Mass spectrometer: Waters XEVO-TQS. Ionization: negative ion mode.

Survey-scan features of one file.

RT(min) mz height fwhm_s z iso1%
1.56 59.011 2.9e7 14 - -
1.56 59.139 2.9e7 14 - -
1.56 58.947 2.8e7 14 - -
1.56 58.691 2.8e7 14 - -
1.56 58.883 2.7e7 14 - -
1.56 58.627 2.3e7 16 - -
1.56 58.563 1.8e7 14 - -
1.56 127.282 6.5e6 10 - -
1.56 218.985 6.5e6 16 - -
1.56 219.305 6.1e6 43 - -
1.56 219.177 6.0e6 24 - -
1.56 127.089 5.1e6 12 - -
1.56 156.996 4.9e6 12 - -
1.60 58.755 2.7e7 14 - -
1.60 59.331 1.6e7 14 - -
1.60 58.499 1.4e7 14 - -
1.60 169.420 1.4e7 14 - -
1.60 169.484 1.1e7 10 - -
1.60 58.434 8.0e6 14 - -
1.60 59.395 6.3e6 12 - -
1.60 58.370 5.9e6 16 - -
1.60 169.548 5.5e6 12 - -
1.60 219.434 5.0e6 53 - -
1.60 219.498 5.0e6 20 - -
1.87 58.563 1.2e7 16 - -
1.87 58.499 1.0e7 16 - -
1.87 58.434 5.6e6 16 - -
1.87 130.099 5.5e6 10 - -
1.90 59.139 2.2e7 12 - -
1.90 58.691 2.0e7 16 - -
1.90 59.203 1.7e7 16 - -
1.90 59.267 1.7e7 14 - -
1.90 58.755 1.5e7 16 - -
1.90 59.331 1.3e7 14 - -
1.94 59.075 2.3e7 14 - -
1.94 58.819 2.1e7 12 - -
1.94 59.011 2.0e7 12 - -
1.94 58.883 1.9e7 12 - -
1.94 58.947 1.8e7 12 - -
1.97 168.588 4.0e7 10 - -
1.97 168.395 1.1e7 12 - -
1.97 118.636 4.9e6 8 - -
2.01 212.838 8.3e6 12 - -
2.01 212.774 7.8e6 10 - -
2.14 150.849 6.3e6 29 - -
2.18 150.913 8.0e6 20 - -
2.18 150.977 8.0e6 22 - -
2.18 151.105 6.6e6 29 - -
2.18 150.592 5.7e6 14 - -
2.21 169.036 3.8e7 37 - -
2.21 232.753 5.1e6 14 - -
2.24 58.563 1.7e7 14 - -
2.24 58.499 1.4e7 14 - -
2.24 213.286 7.7e6 14 - -
2.24 182.996 5.5e6 8 - -
2.24 151.425 4.9e6 10 - -
2.28 169.292 3.5e7 22 - -
2.28 169.356 2.6e7 22 - -
2.28 169.420 1.9e7 14 - -
2.28 58.627 1.6e7 14 - -
2.28 169.484 1.2e7 14 - -
2.28 150.656 8.3e6 14 - -
2.28 151.233 7.7e6 16 - -
2.28 151.169 7.6e6 16 - -
2.28 150.721 6.9e6 16 - -
2.28 150.785 6.8e6 8 - -
2.28 151.297 5.8e6 18 - -
2.28 150.528 5.6e6 12 - -
2.28 58.370 5.4e6 10 - -
2.31 58.755 2.0e7 14 - -
2.31 58.819 1.8e7 14 - -
2.31 58.883 1.8e7 12 - -
2.31 58.691 1.7e7 14 - -
2.31 172.622 1.2e7 10 - -
2.31 169.548 6.5e6 12 - -
2.31 151.041 5.7e6 29 - -
2.34 59.075 2.0e7 12 - -
2.34 59.011 2.0e7 12 - -
2.34 58.947 1.8e7 12 - -
2.34 59.267 1.7e7 14 - -
2.34 59.203 1.6e7 12 - -
2.34 59.331 1.2e7 14 - -
2.34 58.434 6.8e6 12 - -
2.41 266.755 7.4e6 12 - -
2.41 267.012 6.6e6 20 - -
2.41 266.820 6.2e6 16 - -
2.41 267.076 6.2e6 12 - -
2.41 267.140 5.3e6 20 - -
2.41 266.948 5.0e6 18 - -
2.45 267.268 5.8e6 16 - -
2.45 266.884 4.7e6 18 - -
2.48 212.582 7.7e6 8 - -
2.62 169.100 5.1e7 18 - -
2.62 169.164 4.7e7 18 - -
2.62 169.228 3.7e7 18 - -
2.65 155.139 1.0e7 14 - -
2.65 155.267 9.6e6 12 - -
2.65 58.434 7.2e6 14 - -
2.65 173.391 5.2e6 14 - -
2.68 168.908 5.5e7 12 - -
2.68 168.844 4.8e7 12 - -
2.68 168.972 4.8e7 18 - -
2.68 168.780 4.3e7 20 - -
2.68 58.947 2.5e7 12 - -
2.68 59.203 2.4e7 12 - -
2.68 59.011 2.3e7 14 - -
2.68 59.139 2.3e7 14 - -
2.68 59.075 2.2e7 14 - -
2.68 58.883 2.2e7 14 - -
2.68 58.819 2.1e7 16 - -
2.68 58.755 1.9e7 14 - -
2.68 155.011 9.1e6 12 - -
2.68 233.137 5.9e6 57 - -
2.72 59.267 2.0e7 12 - -
2.72 58.691 1.8e7 14 - -
2.72 58.627 1.7e7 14 - -
2.72 172.622 1.7e7 18 - -
2.72 172.814 1.7e7 27 - -
2.72 172.686 1.6e7 18 - -
2.72 58.499 1.4e7 14 - -
2.72 58.563 1.4e7 14 - -
2.72 59.331 1.3e7 14 - -
2.72 213.094 1.3e7 8 - -
2.72 169.484 9.1e6 10 - -
2.72 212.902 8.9e6 22 - -
2.72 213.158 8.9e6 20 - -
2.72 212.710 8.5e6 14 - -
2.72 59.395 5.8e6 12 - -
2.72 169.548 5.5e6 10 - -
2.72 194.971 4.7e6 12 - -
2.75 172.942 1.3e7 57 - -
2.75 154.691 1.0e7 20 - -
2.75 232.753 7.3e6 10 - -
2.75 154.627 6.8e6 20 - -
2.75 232.625 5.6e6 20 - -
2.75 262.913 5.0e6 14 - -
2.75 219.562 5.0e6 14 - -
2.75 58.370 4.8e6 12 - -
2.75 232.689 4.7e6 20 - -
2.79 233.009 5.9e6 27 - -
2.89 233.201 6.6e6 18 - -
2.99 173.326 7.1e6 18 - -
2.99 58.370 4.9e6 14 - -
3.02 58.819 2.2e7 14 - -
3.02 58.755 2.1e7 14 - -
3.02 58.883 2.0e7 14 - -
3.02 58.627 1.6e7 16 - -
3.02 58.563 1.3e7 16 - -
3.02 58.499 1.1e7 12 - -
3.02 232.945 7.0e6 16 - -
3.02 58.434 6.7e6 12 - -
3.06 59.267 1.3e7 14 - -
3.06 169.484 7.2e6 16 - -
3.09 58.947 2.1e7 16 - -
3.09 59.075 2.0e7 14 - -
3.09 59.139 2.0e7 16 - -
3.09 59.011 1.9e7 14 - -
3.09 59.203 1.8e7 14 - -
3.09 58.691 1.6e7 14 - -
3.09 173.391 7.2e6 12 - -
3.09 213.350 7.0e6 14 - -
3.09 212.646 6.0e6 16 - -
3.09 116.651 5.3e6 12 - -
3.13 168.588 4.3e7 8 - -
3.13 59.331 1.2e7 16 - -
3.13 154.499 7.4e6 18 - -
3.13 59.395 5.1e6 18 - -
3.13 194.523 4.9e6 10 - -
3.13 233.265 4.7e6 49 - -
3.36 58.499 1.2e7 14 - -
3.36 172.494 1.1e7 35 - -
3.40 58.883 2.8e7 12 - -
3.40 58.819 2.6e7 12 - -
3.40 58.755 2.3e7 12 - -
3.40 59.075 2.2e7 14 - -
3.40 58.947 2.1e7 12 - -
3.40 59.139 2.1e7 14 - -
3.40 59.011 2.0e7 14 - -
3.40 59.203 1.9e7 16 - -
3.40 58.691 1.9e7 16 - -
3.40 58.563 1.7e7 14 - -
3.40 58.627 1.6e7 14 - -
3.40 59.267 1.6e7 16 - -
3.40 59.331 1.3e7 14 - -
3.40 173.326 8.7e6 18 - -
3.40 173.391 6.4e6 10 - -
3.40 58.434 6.2e6 16 - -
3.40 162.824 4.9e6 10 - -
3.43 168.588 4.9e7 20 - -
3.43 168.524 3.7e7 20 - -
3.43 168.460 2.4e7 20 - -
3.43 173.262 1.2e7 16 - -
3.43 173.198 1.2e7 22 - -
3.43 168.395 1.1e7 10 - -
3.47 213.286 6.8e6 12 - -
3.50 169.228 5.6e7 22 - -
3.50 169.356 5.4e7 12 - -
3.50 169.292 5.3e7 14 - -
3.50 169.164 4.5e7 29 - -
3.50 169.100 4.4e7 45 - -
3.50 169.420 4.3e7 8 - -
3.50 169.484 2.4e7 10 - -
3.50 169.548 1.1e7 10 - -
3.50 213.222 8.1e6 61 - -
3.53 212.518 5.7e6 31 - -
3.70 232.817 6.2e6 33 - -
3.74 155.203 9.8e6 14 - -
3.77 58.947 2.4e7 14 - -
3.77 58.755 2.3e7 14 - -
3.77 58.883 2.3e7 14 - -
3.77 58.691 2.0e7 16 - -
3.77 58.627 1.6e7 14 - -
3.77 155.331 6.2e6 12 - -
3.77 213.414 5.2e6 20 - -
3.77 233.329 5.0e6 12 - -
3.81 168.844 6.9e7 10 - -
3.81 168.908 6.6e7 10 - -
3.81 168.972 6.1e7 12 - -
3.81 168.780 6.1e7 10 - -
3.81 168.716 5.6e7 18 - -
3.81 169.036 5.3e7 12 - -
3.81 59.075 2.7e7 14 - -
3.81 59.139 2.7e7 12 - -
3.81 58.819 2.6e7 14 - -
3.81 59.011 2.6e7 14 - -
3.81 59.203 2.0e7 12 - -
3.81 59.267 1.7e7 12 - -
3.81 58.563 1.6e7 12 - -
3.81 212.838 1.4e7 14 - -
3.81 212.902 1.3e7 12 - -
3.81 212.710 1.3e7 12 - -
3.81 59.331 1.3e7 12 - -
3.81 58.499 1.2e7 14 - -
3.81 212.774 1.2e7 12 - -
3.81 58.434 6.9e6 12 - -
3.81 119.276 6.7e6 8 - -
3.81 59.395 6.5e6 10 - -
3.81 173.391 6.4e6 14 - -
3.81 119.148 4.8e6 10 - -
3.84 213.030 1.0e7 12 - -
3.84 213.094 9.3e6 33 - -
3.84 154.563 8.0e6 12 - -
3.84 212.646 7.4e6 37 - -
3.84 195.228 5.8e6 14 - -
3.84 116.907 5.3e6 12 - -
3.84 58.370 5.0e6 10 - -
3.84 195.164 4.8e6 16 - -
3.87 169.484 1.7e7 8 - -
3.87 172.750 1.7e7 22 - -
3.87 169.548 8.2e6 16 - -
3.87 212.582 6.9e6 43 - -
3.87 172.430 6.3e6 16 - -
3.87 262.785 5.9e6 16 - -
3.87 117.227 5.0e6 16 - -
3.87 154.435 5.0e6 10 - -
3.87 168.331 4.8e6 14 - -
3.94 194.843 4.8e6 12 - -
4.11 59.267 1.5e7 14 - -
4.11 212.966 1.1e7 12 - -
4.11 213.158 7.6e6 33 - -
4.15 58.499 1.4e7 12 - -
4.15 173.326 1.1e7 16 - -
4.15 58.434 7.7e6 12 - -
4.15 116.651 5.6e6 10 - -
4.15 59.395 5.0e6 12 - -
4.18 168.780 7.8e7 8 - -
4.18 168.716 7.4e7 8 - -
4.18 168.652 6.0e7 8 - -
4.18 168.588 4.8e7 8 - -
4.18 58.627 2.3e7 12 - -
4.18 58.755 2.3e7 12 - -
4.18 58.563 2.0e7 12 - -
4.18 59.331 1.2e7 12 - -
4.18 155.331 6.4e6 14 - -
4.18 155.395 5.7e6 16 - -
4.21 58.691 2.9e7 12 - -
4.21 58.819 2.4e7 16 - -
4.21 58.947 2.2e7 16 - -
4.21 172.750 1.7e7 16 - -
4.21 172.942 1.5e7 27 - -
4.21 155.267 1.0e7 12 - -
4.25 173.070 1.5e7 49 - -
4.25 169.484 8.4e6 16 - -
4.32 232.881 5.8e6 18 - -
4.38 262.977 6.1e6 22 - -
4.49 169.292 4.8e7 10 - -
4.49 169.356 3.0e7 12 - -
4.49 169.420 2.1e7 10 - -
4.49 58.627 1.9e7 16 - -
4.49 169.484 9.3e6 16 - -
4.49 233.265 6.6e6 18 - -
4.49 194.779 5.1e6 16 - -
4.49 262.657 4.7e6 24 - -
4.52 58.691 1.8e7 16 - -
4.52 59.331 1.4e7 14 - -
4.52 58.499 1.1e7 16 - -
4.52 154.627 1.0e7 12 - -
4.52 154.691 9.6e6 35 - -
4.52 154.563 8.4e6 10 - -
4.52 154.499 7.4e6 8 - -
4.52 58.434 6.1e6 16 - -
4.52 233.201 6.0e6 14 - -
4.55 58.883 2.7e7 14 - -
4.55 58.819 2.6e7 16 - -
4.55 59.011 2.6e7 14 - -
4.55 58.755 2.3e7 16 - -
4.55 194.971 5.3e6 18 - -
4.55 263.106 5.3e6 18 - -
4.55 195.292 5.0e6 16 - -
4.59 59.139 2.4e7 16 - -
4.59 173.006 1.6e7 12 - -
4.59 58.563 1.5e7 16 - -
4.59 173.262 1.4e7 49 - -
4.59 212.774 6.6e6 12 - -
4.59 173.391 6.0e6 18 - -
4.59 173.455 6.0e6 10 - -
4.59 155.395 5.4e6 16 - -
4.59 117.163 4.9e6 12 - -
4.62 59.075 2.6e7 16 - -
4.62 59.203 2.4e7 16 - -
4.62 59.267 2.2e7 14 - -
4.62 173.134 1.5e7 63 - -
4.62 116.779 5.8e6 12 - -
4.62 116.843 5.2e6 12 - -
4.66 116.715 8.5e6 14 - -
4.66 116.587 5.3e6 16 - -
4.66 116.651 5.1e6 14 - -
4.86 58.755 2.3e7 16 - -
4.86 117.035 6.2e6 12 - -
4.86 262.913 5.0e6 37 - -
4.89 58.819 2.3e7 14 - -
4.89 59.203 1.8e7 14 - -
4.89 169.356 1.8e7 16 - -
4.89 59.267 1.7e7 12 - -
4.89 173.262 1.4e7 16 - -
4.89 59.331 1.3e7 12 - -
4.89 195.035 5.5e6 12 - -
4.89 233.329 5.1e6 14 - -
4.93 59.139 1.6e7 16 - -
4.93 58.627 1.4e7 14 - -
4.93 173.326 1.1e7 14 - -
4.93 212.902 7.3e6 14 - -
4.93 212.966 6.0e6 22 - -
4.93 173.455 5.8e6 16 - -
4.96 58.947 1.8e7 14 - -
4.96 58.883 1.8e7 16 - -
4.96 155.011 1.2e7 20 - -
4.96 155.075 1.1e7 16 - -
4.96 154.755 9.8e6 82 - -
4.96 219.241 6.4e6 37 - -
5.00 172.686 1.7e7 18 - -
5.00 172.558 1.5e7 16 - -
5.00 155.139 1.3e7 16 - -
5.00 155.203 1.2e7 12 - -
5.00 169.484 1.2e7 12 - -
5.00 154.947 9.4e6 27 - -
5.00 155.267 8.2e6 16 - -
5.00 169.548 8.2e6 8 - -
5.00 173.391 7.8e6 14 - -
5.00 155.331 6.8e6 14 - -
5.03 213.286 7.9e6 10 - -
5.03 213.222 6.3e6 14 - -
5.03 213.350 5.5e6 14 - -
5.13 212.582 5.0e6 47 - -
5.17 218.793 5.6e6 27 - -
5.23 59.395 7.1e6 14 - -
5.23 169.484 6.8e6 16 - -
5.27 58.947 2.3e7 16 - -
5.27 58.627 1.7e7 16 - -
5.27 59.331 1.6e7 12 - -
5.27 58.563 1.4e7 16 - -
5.27 168.395 1.1e7 8 - -
5.27 213.158 6.7e6 16 - -
5.27 154.435 6.6e6 10 - -
5.30 58.755 1.9e7 16 - -
5.30 58.691 1.7e7 14 - -
5.30 58.434 6.3e6 14 - -
5.30 116.971 4.7e6 16 - -
5.34 59.267 1.9e7 16 - -
5.34 169.356 1.6e7 12 - -
5.34 169.420 1.1e7 14 - -
5.34 154.819 1.1e7 82 - -
5.34 155.267 8.4e6 12 - -
5.34 263.042 5.1e6 10 - -
5.37 59.139 2.5e7 16 - -
5.37 59.075 2.5e7 16 - -
5.37 59.203 2.4e7 16 - -
5.37 232.881 8.0e6 39 - -
5.37 232.689 7.2e6 45 - -
5.37 212.710 6.9e6 18 - -
5.37 194.779 6.8e6 22 - -
5.37 194.715 6.8e6 14 - -
5.37 194.843 6.6e6 12 - -
5.37 195.099 6.0e6 16 - -
5.37 173.455 4.7e6 8 - -
5.40 212.838 5.8e6 22 - -
5.61 154.499 9.7e6 39 - -
5.61 194.907 6.1e6 10 - -
5.64 172.750 1.7e7 41 - -
5.64 59.331 1.0e7 12 - -
